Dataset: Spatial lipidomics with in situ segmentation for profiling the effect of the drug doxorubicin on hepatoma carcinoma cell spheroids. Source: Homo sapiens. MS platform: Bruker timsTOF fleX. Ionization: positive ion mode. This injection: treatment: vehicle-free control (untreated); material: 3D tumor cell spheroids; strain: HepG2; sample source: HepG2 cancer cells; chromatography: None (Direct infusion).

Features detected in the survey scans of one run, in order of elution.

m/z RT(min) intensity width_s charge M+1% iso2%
760.575 3.87 1.2e4 2 - - -
782.557 3.87 5.8e3 2 1 51 -
457.013 3.88 6.6e3 0 - - -
732.544 3.89 1.1e4 2 1 41 20
786.590 3.89 6.5e3 1 1 46 -
761.578 3.89 5.6e3 2 - - -
758.559 3.89 5.6e3 1 1 44 -
395.111 3.90 1.1e4 1 - - -
381.813 3.90 2.5e4 0 - - -
273.035 3.90 2.3e4 1 1 17 -
357.972 3.90 6.7e3 0 1 26 -
273.035 3.91 2.2e4 1 1 17 -
184.070 3.91 1.3e4 0 - - -
495.707 3.92 2.8e4 0 - - -
364.810 3.92 1.4e4 0 1 9 -
246.806 3.92 1.3e4 0 - - -
360.701 3.92 1.2e4 0 - - -
610.609 3.92 1.1e4 0 - - -
494.715 3.92 9.8e3 0 - - -
250.915 3.92 6.8e3 0 1 7 -
452.726 3.92 6.0e3 0 - - -
337.823 3.92 5.7e3 0 1 25 -
380.820 3.92 5.4e3 0 - - -
386.811 3.92 4.7e3 0 - - -
457.013 3.92 1.0e4 0 - - -
395.110 3.93 2.2e4 1 1 14 -
361.967 3.94 8.5e3 0 1 37 -
732.543 3.94 6.2e3 0 1 38 -
760.574 3.94 5.4e3 0 - - -
361.967 3.94 8.9e3 0 1 37 7
433.233 3.94 5.7e3 0 1 30 9
357.973 3.94 4.8e3 0 1 21 14
395.111 3.95 2.1e4 1 - - -
732.544 3.97 9.8e3 2 1 48 -
786.590 3.97 7.4e3 1 1 49 -
760.575 3.97 1.3e4 1 1 44 13
782.557 3.97 8.0e3 1 1 45 18
754.526 3.97 4.7e3 1 1 43 -
273.035 3.97 2.0e4 1 1 16 3
361.967 3.97 6.0e3 1 1 39 -
